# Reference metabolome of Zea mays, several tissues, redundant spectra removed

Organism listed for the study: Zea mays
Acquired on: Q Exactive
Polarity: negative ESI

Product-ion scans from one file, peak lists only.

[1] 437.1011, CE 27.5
strong (>30%): 61.988
medium (5-30%): 401.124 312.099 59.014 357.133 297.076
weak (<5%): 302.817 68.920 202.939 210.796 101.962 71.014 151.041 103.891

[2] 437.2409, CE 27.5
strong (>30%): 61.988
weak (<5%): 59.014

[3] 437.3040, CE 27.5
strong (>30%): 99.926 116.928
medium (5-30%): 61.988 407.173 92.118 82.954 59.014 115.921 124.070 84.991

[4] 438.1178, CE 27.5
strong (>30%): 96.960 122.025
medium (5-30%): 92.124 61.988 184.799 257.153 186.160 50.950

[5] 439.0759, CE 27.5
strong (>30%): 96.960 96.969 78.959
weak (<5%): 79.957

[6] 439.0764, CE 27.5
strong (>30%): 96.960 96.970
medium (5-30%): 78.959
weak (<5%): 79.957

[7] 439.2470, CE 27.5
strong (>30%): 439.247 134.037 87.009 245.026 411.419
medium (5-30%): 61.988 240.023 403.156 151.152

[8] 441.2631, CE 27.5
strong (>30%): 61.988 116.929
medium (5-30%): 59.014 96.960 377.667 99.926 256.935 387.385 135.009 98.917

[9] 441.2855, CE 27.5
strong (>30%): 59.014
medium (5-30%): 297.243 145.030
weak (<5%): 117.034 88.040 121.029 279.233 61.988 364.291 117.043 188.234

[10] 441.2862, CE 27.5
strong (>30%): 59.014

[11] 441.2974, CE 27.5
strong (>30%): 61.988
medium (5-30%): 381.280
weak (<5%): 337.218 116.072

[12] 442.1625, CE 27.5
strong (>30%): 61.988
weak (<5%): 119.050

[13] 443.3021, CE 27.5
strong (>30%): 59.014
medium (5-30%): 279.233

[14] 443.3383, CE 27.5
strong (>30%): 59.014
weak (<5%): 281.249 279.233

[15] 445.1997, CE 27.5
strong (>30%): 59.014
medium (5-30%): 355.168 385.181 205.160 149.001 78.959
weak (<5%): 445.201 349.172

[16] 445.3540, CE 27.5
strong (>30%): 59.014
weak (<5%): 283.263

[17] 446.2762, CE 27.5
strong (>30%): 61.988
medium (5-30%): 279.233
weak (<5%): 59.014 78.959

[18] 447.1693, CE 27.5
strong (>30%): 116.929
medium (5-30%): 99.926 117.019
weak (<5%): 73.029 99.009 117.929 329.235

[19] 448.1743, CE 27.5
strong (>30%): 61.988
weak (<5%): 251.202 59.014

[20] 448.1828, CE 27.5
strong (>30%): 61.988

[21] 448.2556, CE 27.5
strong (>30%): 61.988

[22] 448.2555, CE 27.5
strong (>30%): 61.988
medium (5-30%): 152.996
weak (<5%): 78.959 130.087 59.014

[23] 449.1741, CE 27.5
strong (>30%): 152.996 61.988 281.249 78.959
medium (5-30%): 265.146 92.118 389.156 294.834
weak (<5%): 182.192

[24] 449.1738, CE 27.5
strong (>30%): 61.988 78.959 152.996
medium (5-30%): 281.249 352.300 71.049

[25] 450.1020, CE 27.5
strong (>30%): 228.028 96.960 162.056 206.046
medium (5-30%): 160.040 368.099 200.033 68.996 112.986 182.022
weak (<5%): 188.035 78.959 390.078 246.040 147.032 159.032 61.988 144.045 161.061 71.014 79.957 119.050

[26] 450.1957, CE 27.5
strong (>30%): 115.921 450.196 281.249
medium (5-30%): 282.252 99.926 116.928 100.934 432.184 174.934 87.009 170.939
weak (<5%): 78.959 404.189 446.165 169.955 110.986 88.040 304.266 202.930 167.012 142.944 348.255

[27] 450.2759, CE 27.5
strong (>30%): 130.087 450.276 392.318
medium (5-30%): 282.252
weak (<5%): 57.976 281.249 393.319 348.328 128.108 61.988 392.369

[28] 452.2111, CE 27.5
strong (>30%): 115.921 452.212
medium (5-30%): 99.926 116.929 87.009 284.267 174.934 283.265 100.934
weak (<5%): 170.939 61.988 169.955 406.206 306.281 59.014 422.202 78.959 132.923 202.929

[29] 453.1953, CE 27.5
strong (>30%): 115.921
medium (5-30%): 100.934 116.929 99.926
weak (<5%): 453.195 172.955 284.267 116.921 132.923 435.183 405.174

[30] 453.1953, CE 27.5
strong (>30%): 115.921 116.929 99.926
medium (5-30%): 172.955 100.934 71.014 453.195
weak (<5%): 279.232 284.268 435.184 144.960 379.158 395.154

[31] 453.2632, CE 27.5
strong (>30%): 295.228 255.234 116.928 71.014 61.988 215.974 62.994 61.075 53.987

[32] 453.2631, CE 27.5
strong (>30%): 92.124 255.234 116.928 102.056 88.988 61.988 209.775 218.928

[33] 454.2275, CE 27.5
strong (>30%): 115.921 454.227
medium (5-30%): 99.926 116.929 100.934
weak (<5%): 202.966 198.970 115.040 436.215 113.926 408.220 86.061 125.929 237.223

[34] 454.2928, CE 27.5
strong (>30%): 61.988

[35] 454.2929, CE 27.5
strong (>30%): 61.988

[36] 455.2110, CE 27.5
strong (>30%): 115.921
medium (5-30%): 100.933 116.928 455.210 99.926
weak (<5%): 172.955 116.921 132.924 281.249

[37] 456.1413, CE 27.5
strong (>30%): 61.988
weak (<5%): 119.050 133.030 134.037

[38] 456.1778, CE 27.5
strong (>30%): 61.988

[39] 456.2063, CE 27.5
strong (>30%): 116.928 115.921
medium (5-30%): 99.926 456.207 394.205
weak (<5%): 59.014 100.934 155.976 61.988

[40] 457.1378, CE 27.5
strong (>30%): 96.960
medium (5-30%): 96.969 78.959
weak (<5%): 79.957 59.014

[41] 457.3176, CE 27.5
strong (>30%): 59.014
medium (5-30%): 279.233
weak (<5%): 61.988 114.062

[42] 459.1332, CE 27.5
strong (>30%): 133.029 423.157
medium (5-30%): 134.038 273.088 247.109 135.045 132.021
weak (<5%): 149.061 175.027 274.095 289.120 105.035 231.090 275.102 176.036 230.082 424.160 231.114 459.133

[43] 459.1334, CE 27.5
strong (>30%): 133.029 423.156
medium (5-30%): 134.038 273.088 135.045 247.109 149.061
weak (<5%): 59.014 132.021 175.027 289.120 231.090 274.097 176.035 71.014 230.083 105.034 231.113 459.134 89.024 283.098 287.104

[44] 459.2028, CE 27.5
strong (>30%): 59.014 61.988 313.238
medium (5-30%): 311.223 116.928 227.044 104.960

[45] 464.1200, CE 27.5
strong (>30%): 61.988

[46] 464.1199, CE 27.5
strong (>30%): 61.988
weak (<5%): 78.959 59.014

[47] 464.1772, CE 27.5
strong (>30%): 61.988
weak (<5%): 59.014 96.960

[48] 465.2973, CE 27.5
strong (>30%): 61.988
weak (<5%): 402.305 164.072

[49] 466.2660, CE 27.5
strong (>30%): 61.988
weak (<5%): 152.996 78.959 120.012

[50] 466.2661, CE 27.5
strong (>30%): 61.988

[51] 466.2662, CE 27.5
strong (>30%): 61.988
weak (<5%): 78.959 152.996 120.012

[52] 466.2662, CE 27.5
strong (>30%): 61.988
medium (5-30%): 120.013
weak (<5%): 130.087 78.959 152.996

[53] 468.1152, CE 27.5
strong (>30%): 61.988

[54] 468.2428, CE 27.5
strong (>30%): 115.921 468.243 99.926
medium (5-30%): 116.929 100.934
weak (<5%): 129.055 237.223 216.981 212.987 100.077 422.237 66.035 125.929 438.235 453.284 72.993 366.302

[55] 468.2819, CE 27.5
strong (>30%): 61.988

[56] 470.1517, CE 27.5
strong (>30%): 128.035
weak (<5%): 341.109 89.024 59.014

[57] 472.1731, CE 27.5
strong (>30%): 61.988
medium (5-30%): 137.024 93.035
weak (<5%): 119.050 146.062

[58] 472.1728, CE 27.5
strong (>30%): 61.988

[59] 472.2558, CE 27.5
strong (>30%): 130.087 472.255
medium (5-30%): 59.014
weak (<5%): 71.014 89.024

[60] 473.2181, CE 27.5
strong (>30%): 59.014

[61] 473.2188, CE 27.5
strong (>30%): 59.014
weak (<5%): 221.155 220.148 236.106 311.224 293.178

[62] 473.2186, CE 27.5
strong (>30%): 59.014

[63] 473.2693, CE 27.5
strong (>30%): 61.988
medium (5-30%): 109.066 429.337 357.317
weak (<5%): 410.273 385.349 175.040 411.326 59.014 160.017 69.035 148.044 135.046 107.051
